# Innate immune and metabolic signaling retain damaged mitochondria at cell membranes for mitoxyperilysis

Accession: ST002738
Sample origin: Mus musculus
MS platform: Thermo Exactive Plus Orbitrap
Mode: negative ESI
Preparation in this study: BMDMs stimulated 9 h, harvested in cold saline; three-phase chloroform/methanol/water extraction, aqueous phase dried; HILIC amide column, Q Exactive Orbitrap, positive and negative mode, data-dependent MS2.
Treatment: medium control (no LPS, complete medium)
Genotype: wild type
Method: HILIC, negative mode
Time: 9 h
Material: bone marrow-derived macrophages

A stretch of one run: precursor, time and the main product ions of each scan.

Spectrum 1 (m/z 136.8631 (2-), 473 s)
strong (>30%): 136.8630
medium (5-30%): 93.0346
weak (<5%): 79.9571 78.9186

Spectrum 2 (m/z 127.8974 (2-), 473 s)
strong (>30%): 127.8975
weak (<5%): 79.9570 143.7240 126.1589 125.9000 84.7786 126.3480 97.0029 107.3634 110.0402 64.5074 111.8259 53.1482 101.4912 52.6942 51.9541 54.4262 50.7475

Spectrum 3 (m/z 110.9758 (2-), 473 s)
strong (>30%): 110.9759
medium (5-30%): 79.9571
weak (<5%): 95.9522 80.9649 95.9344

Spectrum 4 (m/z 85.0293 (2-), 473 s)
strong (>30%): 85.0293
medium (5-30%): 52.3508 66.6006 98.3538
weak (<5%): 98.0377 53.6320 82.6625 55.3792 70.7684 53.4679 66.7123 74.1336 52.1152 65.0724 51.5055

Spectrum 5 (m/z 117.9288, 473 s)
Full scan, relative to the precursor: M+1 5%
strong (>30%): 117.9288
medium (5-30%): 100.9260
weak (<5%): 69.0845 78.9228

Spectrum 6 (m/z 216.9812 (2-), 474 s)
strong (>30%): 137.0246
medium (5-30%): 93.0346 96.9601 216.9815
weak (<5%): 116.9346

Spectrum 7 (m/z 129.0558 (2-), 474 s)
strong (>30%): 85.0293 129.0559
medium (5-30%): 84.9432
weak (<5%): 111.0453

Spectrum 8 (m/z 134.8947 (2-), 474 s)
strong (>30%): 134.8656
medium (5-30%): 134.8948

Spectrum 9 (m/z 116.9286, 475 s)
strong (>30%): 116.9287
medium (5-30%): 99.9259

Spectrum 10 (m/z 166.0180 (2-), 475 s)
strong (>30%): 166.0182
medium (5-30%): 79.9571 106.9809
weak (<5%): 80.9166 124.0073 102.0560 80.9649 61.9878 94.9808 138.0198 147.2088

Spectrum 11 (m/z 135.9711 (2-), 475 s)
strong (>30%): 135.9711
medium (5-30%): 109.9421 80.9650
weak (<5%): 105.9605

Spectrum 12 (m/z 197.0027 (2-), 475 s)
strong (>30%): 197.0028
medium (5-30%): 133.0409 117.0459
weak (<5%): 134.8650 79.9571 94.9807 202.0787 200.9847 125.6034 87.4697 111.8527 153.0065 130.4979 157.1037

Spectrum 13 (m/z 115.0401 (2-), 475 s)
strong (>30%): 115.0402 71.0499 71.0135
medium (5-30%): 97.9314 69.0341 97.0296

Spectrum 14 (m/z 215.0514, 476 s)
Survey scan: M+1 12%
strong (>30%): 215.0516
weak (<5%): 114.9363 116.9345 134.8656 123.9020 200.1663 139.1586 168.8849 72.0199

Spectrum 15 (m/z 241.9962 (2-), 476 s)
strong (>30%): 218.9764 252.0212 203.9655 237.0215
medium (5-30%): 79.9571 197.9866 241.9972 208.0081 140.0036 185.0152
weak (<5%): 219.9805 155.9888 370.8245 118.8826 177.6782 238.0249 286.9339 235.9555 352.3058 261.9758 415.0071 184.4589

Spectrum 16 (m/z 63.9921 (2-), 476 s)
strong (>30%): 63.9921
weak (<5%): 63.9620

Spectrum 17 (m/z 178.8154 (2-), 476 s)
strong (>30%): 178.8154
medium (5-30%): 78.9185 80.9166
weak (<5%): 80.9650 135.0454 161.0457 145.1340 145.2372 74.0881 145.4814 90.6640 129.9072 187.2307 64.8583 76.8232 83.9949 100.2594 59.2031

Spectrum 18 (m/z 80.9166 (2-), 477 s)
strong (>30%): 80.9166

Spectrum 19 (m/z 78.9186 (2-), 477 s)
strong (>30%): 78.9186

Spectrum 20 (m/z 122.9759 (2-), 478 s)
strong (>30%): 122.9759 79.9571 94.9808
weak (<5%): 64.9698

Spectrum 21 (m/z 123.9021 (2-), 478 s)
strong (>30%): 123.9022
weak (<5%): 79.9571 94.9808 80.9565 95.9842

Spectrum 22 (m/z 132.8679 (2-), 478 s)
strong (>30%): 132.8680
weak (<5%): 132.9001 132.9296

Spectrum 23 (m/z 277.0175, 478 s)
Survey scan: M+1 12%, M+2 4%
strong (>30%): 93.0345
medium (5-30%): 277.0178

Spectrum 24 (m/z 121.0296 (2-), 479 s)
strong (>30%): 121.0296
weak (<5%): 92.0266 108.3757 109.1590 56.4719 116.5319 58.3462 60.0761 87.6912 99.8189 50.7443 59.7112

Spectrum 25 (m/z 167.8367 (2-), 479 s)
strong (>30%): 132.8680
medium (5-30%): 167.8371 78.9186 80.9649

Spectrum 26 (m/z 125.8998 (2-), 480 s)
strong (>30%): 125.8999
medium (5-30%): 125.9289

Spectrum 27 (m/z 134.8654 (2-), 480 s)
strong (>30%): 134.8655
medium (5-30%): 134.8948

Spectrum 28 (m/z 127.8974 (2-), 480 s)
strong (>30%): 127.8974
weak (<5%): 79.9571 124.4632 133.6455 104.9256 55.0980 90.9380 141.4867 103.6320 142.3224 141.9562

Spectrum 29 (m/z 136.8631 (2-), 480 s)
strong (>30%): 136.8630
medium (5-30%): 93.0346
weak (<5%): 78.9187 79.9571

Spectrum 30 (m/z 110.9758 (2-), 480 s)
strong (>30%): 110.9759
medium (5-30%): 79.9571
weak (<5%): 95.9346 80.9647 95.9523 68.4453 84.0085 52.2890

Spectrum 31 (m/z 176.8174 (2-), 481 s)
strong (>30%): 176.8176
medium (5-30%): 78.9186
weak (<5%): 174.3572 160.4191 133.7701 188.4848 100.5667 107.6382 118.3211 69.2488 98.9682 71.9416 134.4345 70.1099 82.6767 111.0111 84.9964 73.7591 95.9338 102.7083 116.8779 59.3505

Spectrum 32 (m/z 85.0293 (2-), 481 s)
strong (>30%): 85.0294
medium (5-30%): 104.6862 96.5842 104.6491 69.1481 50.2355 52.9409 50.8166 51.4757 68.4561 59.8052

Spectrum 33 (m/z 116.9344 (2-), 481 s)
strong (>30%): 99.9258

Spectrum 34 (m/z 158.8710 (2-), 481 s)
strong (>30%): 123.9022
medium (5-30%): 116.9287 158.8711
weak (<5%): 115.0400 114.9494 78.9186 115.0766

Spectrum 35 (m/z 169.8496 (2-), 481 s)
strong (>30%): 169.8498 134.8656
medium (5-30%): 132.8679 80.9165
weak (<5%): 78.9186

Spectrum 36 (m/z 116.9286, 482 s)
strong (>30%): 116.9287
medium (5-30%): 99.9258

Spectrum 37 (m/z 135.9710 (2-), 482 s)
strong (>30%): 135.9711
medium (5-30%): 80.9649 109.9422
weak (<5%): 105.9605 91.6338 79.9572

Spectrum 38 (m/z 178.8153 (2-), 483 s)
strong (>30%): 178.8154
medium (5-30%): 80.9166 78.9186
weak (<5%): 80.9649 99.9259

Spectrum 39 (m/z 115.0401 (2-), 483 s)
strong (>30%): 115.0402 71.0499 71.0135
medium (5-30%): 97.9316 69.0342 113.0246
weak (<5%): 91.6337

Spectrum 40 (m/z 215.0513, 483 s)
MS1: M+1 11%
strong (>30%): 215.0517
medium (5-30%): 134.8653
weak (<5%): 114.9363 136.8631 116.9344 88.9477 123.9023 123.9974 148.9521 135.9070

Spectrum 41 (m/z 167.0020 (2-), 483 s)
strong (>30%): 80.9650
medium (5-30%): 132.8680 167.0022 78.9186
weak (<5%): 134.9760 71.0135

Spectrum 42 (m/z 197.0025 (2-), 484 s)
strong (>30%): 197.0028
medium (5-30%): 133.0408 117.0459 79.9572
weak (<5%): 134.8656 78.9858 195.2341 203.5169 201.9209 143.1148 68.4227 79.2660 117.1137 149.7153 75.6093 67.5292 67.6627 91.8386 80.5057 101.1198 68.6836 63.4790

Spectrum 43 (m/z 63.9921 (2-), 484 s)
strong (>30%): 63.9921
weak (<5%): 63.9620

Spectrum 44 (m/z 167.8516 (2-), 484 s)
strong (>30%): 167.8518 132.8680
medium (5-30%): 78.9186 80.9650

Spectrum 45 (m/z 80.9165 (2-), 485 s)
strong (>30%): 80.9166

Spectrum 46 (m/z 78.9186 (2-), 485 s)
strong (>30%): 78.9186

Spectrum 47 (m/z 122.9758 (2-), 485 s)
strong (>30%): 122.9759 79.9571 94.9808
weak (<5%): 64.9698

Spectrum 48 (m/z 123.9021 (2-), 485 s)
strong (>30%): 123.9021
weak (<5%): 79.9571 94.9808

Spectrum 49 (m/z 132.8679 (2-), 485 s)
strong (>30%): 132.8680
weak (<5%): 132.9296 132.9000

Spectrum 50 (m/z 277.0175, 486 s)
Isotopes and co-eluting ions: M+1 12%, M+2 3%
strong (>30%): 93.0345
medium (5-30%): 277.0178

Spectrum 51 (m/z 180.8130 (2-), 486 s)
strong (>30%): 180.8131
medium (5-30%): 80.9166 78.9187
weak (<5%): 91.6322 59.3429 114.9019 162.1219 178.5642 149.6254 58.8285 138.9685 127.0495 104.7303

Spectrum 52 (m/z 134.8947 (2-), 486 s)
strong (>30%): 134.8655
medium (5-30%): 134.8947

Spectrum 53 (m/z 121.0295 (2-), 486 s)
strong (>30%): 121.0296
weak (<5%): 93.0345 119.0836 79.9572 84.8393 126.4208 77.0115 69.1584 58.9687 77.4070 62.4168 70.2847 61.4833 71.0147

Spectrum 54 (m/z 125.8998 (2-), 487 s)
strong (>30%): 125.8999
medium (5-30%): 125.9289

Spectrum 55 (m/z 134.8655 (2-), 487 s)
strong (>30%): 134.8655
medium (5-30%): 134.8948
weak (<5%): 135.0452

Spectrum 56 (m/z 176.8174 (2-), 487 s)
strong (>30%): 176.8175
medium (5-30%): 78.9186

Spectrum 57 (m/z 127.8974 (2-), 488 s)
strong (>30%): 127.8974
weak (<5%): 79.9571 135.4460 113.1631 107.8296 54.1328 120.2192 70.9689 68.0247 88.3913

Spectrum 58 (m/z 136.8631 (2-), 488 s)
strong (>30%): 136.8629
medium (5-30%): 93.0345 79.9571
weak (<5%): 78.9186 124.9875 110.9023 121.8541 140.1892

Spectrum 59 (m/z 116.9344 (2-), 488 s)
strong (>30%): 116.9345 99.9259

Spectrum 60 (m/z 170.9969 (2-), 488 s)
strong (>30%): 170.9971
medium (5-30%): 96.9601 136.8630 134.8654
weak (<5%): 79.9570 151.4852 160.7110 152.3783 80.9166 147.7859 139.2396 165.4139 116.7328 62.4022 117.0752 61.4357 85.5269 130.1409 77.6383 101.4888 56.5224 53.8207

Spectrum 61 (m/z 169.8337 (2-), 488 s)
strong (>30%): 134.8655 132.8680
medium (5-30%): 169.8344 80.9166 78.9186

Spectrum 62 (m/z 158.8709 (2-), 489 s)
strong (>30%): 123.9021
medium (5-30%): 116.9285 158.8710 78.9187
weak (<5%): 114.9493 115.0766

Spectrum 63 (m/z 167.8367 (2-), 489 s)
strong (>30%): 132.8680
medium (5-30%): 167.8370 78.9186
weak (<5%): 80.9649
